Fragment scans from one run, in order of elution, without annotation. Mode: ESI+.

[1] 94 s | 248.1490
M/Z	Relative %
54.987	38
61.050	46
67.987	42
81.086	48
86.096	49
187.220	49
188.217	47
202.917	63
230.117	100
240.218	44

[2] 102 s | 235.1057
M/Z	Relative %
111.053	18
151.039	48
189.054	2
217.013	4
235.106	100

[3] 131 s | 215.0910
M/Z	Relative %
109.064	9
137.059	10
141.090	7
151.075	27
155.070	100
169.085	16
179.070	24
187.074	5
197.080	41
215.088	79

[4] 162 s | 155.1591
M/Z	Relative %
91.054	16
92.060	28
121.098	76
155.159	100

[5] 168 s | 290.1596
M/Z	Relative %
65.033	33
72.980	33
89.915	34
91.005	36
124.046	34
176.145	33
243.083	36
255.086	100
272.128	60
272.164	90

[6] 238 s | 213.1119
M/Z	Relative %
107.085	13
131.085	10
149.095	39
153.090	17
167.070	10
167.106	41
177.090	100
185.095	15
195.101	96
213.108	84

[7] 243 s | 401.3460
M/Z	Relative %
71.067	4
130.084	3
182.190	100
183.192	7
191.013	4
217.104	7
223.260	3
241.032	4
373.047	4
397.463	4

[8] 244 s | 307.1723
M/Z	Relative %
185.136	100
186.139	8
307.173	73

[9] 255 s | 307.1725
M/Z	Relative %
185.136	100
186.139	7
307.173	80

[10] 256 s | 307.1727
M/Z	Relative %
185.136	100
307.175	92

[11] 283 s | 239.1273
M/Z	Relative %
121.101	10
147.116	9
175.111	18
179.106	21
193.122	43
203.106	22
211.133	9
221.116	50
221.152	15
239.125	100

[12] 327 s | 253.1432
M/Z	Relative %
175.112	9
189.127	13
193.086	8
193.122	15
207.102	9
207.138	26
217.122	22
235.132	56
235.166	11
253.141	100

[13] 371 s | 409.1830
M/Z	Relative %
193.084	6
237.110	7
239.088	8
265.103	5
305.171	8
349.162	8
363.178	6
365.193	5
391.211	9
409.178	100

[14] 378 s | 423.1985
M/Z	Relative %
193.083	5
223.093	5
251.089	5
253.104	5
265.104	5
305.172	6
363.176	9
391.171	5
405.183	6
423.194	100

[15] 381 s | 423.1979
M/Z	Relative %
223.094	5
237.110	5
239.089	5
249.108	5
265.103	6
277.141	6
305.170	10
363.177	9
405.184	6
423.193	100

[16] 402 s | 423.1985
M/Z	Relative %
207.099	54
223.094	50
237.110	44
251.125	48
305.171	58
307.150	48
363.175	100
377.190	44
405.181	45
405.230	45

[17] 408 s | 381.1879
M/Z	Relative %
193.083	5
209.078	6
223.094	5
237.109	5
279.119	4
321.165	7
335.183	4
363.174	7
363.214	5
381.184	100

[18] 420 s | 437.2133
M/Z	Relative %
207.099	6
209.078	6
223.093	6
237.109	6
251.126	6
305.172	7
321.165	5
333.203	6
377.191	12
437.209	100

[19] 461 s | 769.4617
M/Z	Relative %
63.990	4
76.029	5
134.017	4
221.110	5
289.837	5
471.569	6
525.541	7
691.422	11
709.437	43
769.462	100

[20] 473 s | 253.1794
M/Z	Relative %
95.085	12
113.059	13
121.101	12
193.158	14
207.138	12
207.174	24
217.158	15
235.132	16
235.169	72
253.177	100

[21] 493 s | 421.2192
M/Z	Relative %
207.099	55
223.094	61
235.130	59
305.171	58
317.206	59
333.202	72
361.196	100
361.233	56
377.228	58
403.247	68

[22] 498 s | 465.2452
M/Z	Relative %
163.072	56
207.099	72
251.124	68
263.124	62
265.139	86
277.138	65
293.136	78
293.172	59
307.187	55
405.224	100

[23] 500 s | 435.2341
M/Z	Relative %
146.981	21
155.068	19
235.033	20
265.083	7
305.171	5
309.129	9
317.208	5
335.122	68
375.213	6
435.230	100

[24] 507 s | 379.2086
M/Z	Relative %
153.091	4
209.079	4
223.095	5
237.108	4
251.124	5
319.186	6
319.221	4
333.202	4
361.234	5
379.205	100

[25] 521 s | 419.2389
M/Z	Relative %
151.075	2
235.130	2
275.162	3
359.182	4
359.219	5
373.234	3
375.252	5
401.229	3
401.267	3
419.236	100

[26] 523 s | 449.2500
M/Z	Relative %
207.100	49
263.163	49
275.162	47
277.140	69
321.167	48
333.204	46
335.184	49
347.219	47
389.229	100
431.234	45

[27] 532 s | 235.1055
M/Z	Relative %
111.053	20
151.039	51
152.042	3
235.106	100

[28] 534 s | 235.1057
M/Z	Relative %
111.053	17
151.039	46
235.106	100

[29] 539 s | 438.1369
M/Z	Relative %
335.171	5
375.249	3
392.105	6
397.109	9
410.116	32
415.121	90
433.133	100
438.138	18

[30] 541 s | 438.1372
M/Z	Relative %
233.072	6
234.085	4
275.120	7
375.251	5
392.105	12
397.108	11
410.116	65
415.121	95
433.132	100
438.137	19

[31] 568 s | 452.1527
M/Z	Relative %
247.089	7
289.136	7
327.045	4
368.087	6
406.120	11
411.125	10
424.132	68
429.137	90
447.148	100
452.153	24

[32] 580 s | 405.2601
M/Z	Relative %
95.085	2
109.100	2
175.145	2
303.192	2
345.240	3
347.252	2
359.252	2
387.249	2
387.287	3
405.257	100

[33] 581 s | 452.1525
M/Z	Relative %
205.040	5
289.135	8
298.007	5
299.013	5
358.063	7
382.084	5
406.120	16
424.131	100
429.137	13
447.147	12

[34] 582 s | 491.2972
M/Z	Relative %
95.085	57
139.075	57
149.057	60
163.072	64
235.130	64
251.124	58
319.224	100
333.201	63
361.233	64
431.275	80

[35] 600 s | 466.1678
M/Z	Relative %
261.106	9
262.117	4
303.151	10
382.101	6
420.135	11
425.141	10
438.147	79
443.152	72
461.163	100
466.169	17

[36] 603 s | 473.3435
M/Z	Relative %
473.287	15
473.343	100

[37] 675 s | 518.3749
M/Z	Relative %
305.131	4
361.191	100
417.254	78
473.316	26
518.373	77

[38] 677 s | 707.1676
M/Z	Relative %
113.130	4
181.016	4
211.095	6
292.095	5
341.842	4
365.199	5
503.897	5
519.362	14
533.377	5
707.166	100

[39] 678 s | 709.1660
M/Z	Relative %
85.030	3
133.003	4
219.860	4
450.466	3
495.266	3
496.266	9
520.368	4
551.329	4
552.326	6
709.167	100

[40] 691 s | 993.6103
M/Z	Relative %
201.112	3
313.236	10
462.089	2
481.277	16
535.325	13
536.325	2
681.381	10
682.376	3
735.414	5
993.609	100

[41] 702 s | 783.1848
M/Z	Relative %
248.945	2
262.078	3
270.987	2
548.130	2
555.219	31
556.230	3
628.178	2
704.457	2
766.791	2
783.184	100

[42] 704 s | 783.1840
M/Z	Relative %
82.928	7
99.021	6
270.986	12
363.782	7
392.089	6
468.782	6
471.019	6
475.520	7
555.217	100
696.007	7

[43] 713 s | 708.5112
M/Z	Relative %
65.905	4
68.096	4
137.066	4
169.137	4
224.105	4
388.307	4
439.201	7
495.264	99
551.327	100
607.390	39

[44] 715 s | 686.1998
M/Z	Relative %
91.057	47
167.055	37
225.042	29
239.094	46
299.062	21
355.068	26
357.067	26
359.027	91
360.028	49
361.025	100

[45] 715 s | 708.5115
M/Z	Relative %
133.085	8
188.795	4
229.082	4
416.225	4
439.200	9
495.264	100
532.392	4
545.947	4
551.327	96
607.386	28

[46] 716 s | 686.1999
M/Z	Relative %
91.057	47
167.055	40
225.042	30
239.094	51
299.061	20
355.069	27
357.067	32
359.027	94
360.028	54
361.026	100

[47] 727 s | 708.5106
M/Z	Relative %
144.002	3
198.191	3
227.200	5
396.484	3
439.201	8
460.437	3
495.264	93
531.087	3
551.325	100
607.388	31

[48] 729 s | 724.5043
M/Z	Relative %
396.726	4
439.200	12
455.197	4
493.248	4
495.264	22
511.258	90
529.263	8
551.320	17
567.321	100
623.382	25

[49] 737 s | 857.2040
M/Z	Relative %
80.916	3
80.971	2
238.110	3
358.334	2
461.759	3
600.678	3
720.863	2
857.202	100

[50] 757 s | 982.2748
M/Z	Relative %
167.055	64
225.042	38
239.094	79
299.060	100
300.061	33
301.059	35
355.069	37
359.027	75
360.028	34
361.026	42

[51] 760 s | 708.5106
M/Z	Relative %
117.122	4
120.083	4
185.120	4
193.816	4
387.806	4
439.200	8
495.264	97
551.327	100
607.389	40
663.443	6

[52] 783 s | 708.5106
M/Z	Relative %
169.855	4
337.853	4
382.996	3
439.200	12
495.264	100
526.659	4
537.122	4
545.878	4
551.326	90
607.389	32

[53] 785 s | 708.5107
M/Z	Relative %
207.832	5
303.206	3
348.243	4
360.003	4
426.824	4
439.203	12
495.264	100
551.326	100
607.389	35
698.506	3

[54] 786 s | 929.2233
M/Z	Relative %
90.082	5
122.991	6
138.137	5
284.911	6
448.354	7
478.055	6
637.572	6
714.703	6
742.670	6
929.221	100

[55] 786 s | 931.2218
M/Z	Relative %
51.924	5
63.946	5
88.915	6
141.899	5
283.263	8
309.277	8
364.014	5
401.136	6
580.289	6
931.221	100

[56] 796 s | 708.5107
M/Z	Relative %
153.878	3
301.911	3
358.229	3
401.363	3
439.203	10
495.265	93
544.065	4
551.328	100
607.389	31
687.369	5

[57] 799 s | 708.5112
M/Z	Relative %
150.088	3
228.141	3
229.052	3
348.760	3
439.199	6
448.756	3
495.264	100
551.326	88
582.415	3
607.390	27

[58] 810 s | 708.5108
M/Z	Relative %
173.189	4
173.925	4
198.812	5
246.942	4
289.734	4
439.200	10
473.879	4
495.265	100
551.327	93
607.389	34

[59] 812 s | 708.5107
M/Z	Relative %
132.936	4
156.958	4
439.200	4
495.264	90
521.992	4
531.522	4
551.327	100
607.388	32
663.446	8
702.025	4

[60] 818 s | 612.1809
M/Z	Relative %
91.057	45
167.055	32
239.094	57
241.091	26
299.061	39
301.058	35
355.069	63
356.070	38
357.067	100
420.992	22

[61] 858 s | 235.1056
M/Z	Relative %
111.053	18
113.963	2
131.973	3
151.039	48
189.127	2
211.928	2
235.106	100

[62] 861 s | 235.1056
M/Z	Relative %
111.053	18
113.963	2
131.974	3
151.039	49
211.927	2
235.106	100

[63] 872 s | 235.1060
M/Z	Relative %
111.053	16
131.974	2
151.039	48
235.106	100

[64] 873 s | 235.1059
M/Z	Relative %
111.053	17
131.973	2
151.039	48
235.106	100

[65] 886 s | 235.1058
M/Z	Relative %
111.053	16
131.974	1
151.039	45
235.106	100

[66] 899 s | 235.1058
M/Z	Relative %
111.053	17
151.039	47
217.121	2
235.106	100

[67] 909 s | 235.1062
M/Z	Relative %
107.076	2
111.053	16
151.039	52
175.148	2
189.090	2
189.126	3
189.163	3
217.085	2
217.120	3
235.106	100

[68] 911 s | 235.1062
M/Z	Relative %
58.086	2
111.053	17
114.890	2
151.039	47
165.819	2
179.106	4
210.837	2
217.122	2
217.158	3
235.106	100

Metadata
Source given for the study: environmental samples
MS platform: LTQ Orbitrap Elite
Run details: material: sea spray aerosol on filter
Project: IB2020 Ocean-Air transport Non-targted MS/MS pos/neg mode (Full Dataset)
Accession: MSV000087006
